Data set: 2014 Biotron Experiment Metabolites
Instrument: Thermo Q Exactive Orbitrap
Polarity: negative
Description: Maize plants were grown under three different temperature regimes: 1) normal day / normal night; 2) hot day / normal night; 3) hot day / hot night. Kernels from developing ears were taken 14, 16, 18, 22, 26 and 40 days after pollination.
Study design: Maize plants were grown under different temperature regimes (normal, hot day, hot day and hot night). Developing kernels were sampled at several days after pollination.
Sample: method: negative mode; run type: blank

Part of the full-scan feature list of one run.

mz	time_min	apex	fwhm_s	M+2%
136.015	12.81	2.2e4	69	-
93.007	12.82	9.3e4	21	-
145.924	12.83	1.9e4	6	-
129.056	12.84	1.6e4	3	-
337.119	12.84	4.0e4	30	-
113.016	12.84	2.7e4	5	-
111.020	12.85	9.7e4	156	-
112.953	12.85	3.3e4	4	-
90.980	12.85	2.8e4	4	-
388.307	12.85	2.3e4	4	-
271.191	12.85	2.9e4	4	-
405.105	12.85	1.8e4	3	-
429.150	12.86	1.2e5	5	-
351.134	12.86	2.4e4	3	-
419.121	12.86	1.7e4	2	-
89.024	12.87	1.3e5	2	-
329.152	12.87	1.6e4	3	-
287.223	12.88	5.3e4	6	-
497.138	12.88	4.0e4	5	-
565.124	12.88	1.8e4	4	-
110.025	12.88	1.7e4	5	-
519.216	12.89	1.9e4	4	-
383.241	12.90	1.5e5	5	-
451.229	12.90	4.6e4	5	-
142.996	12.90	4.2e4	53	-
112.955	12.90	2.5e4	4	-
317.951	12.91	4.1e4	244	-
113.017	12.91	3.6e4	6	-
255.123	12.91	2.0e4	5	-
311.223	12.91	1.5e5	10	-
285.207	12.91	7.2e4	7	-
89.024	12.92	1.1e5	1	-
379.209	12.92	2.7e4	10	-
283.191	12.92	1.6e4	6	-
112.953	12.93	2.4e4	3	-
301.238	12.93	2.3e4	5	-
312.226	12.94	3.1e4	10	-
96.960	12.95	1.2e5	4	-
358.260	12.95	6.4e4	5	-
89.024	12.95	1.2e5	11	-
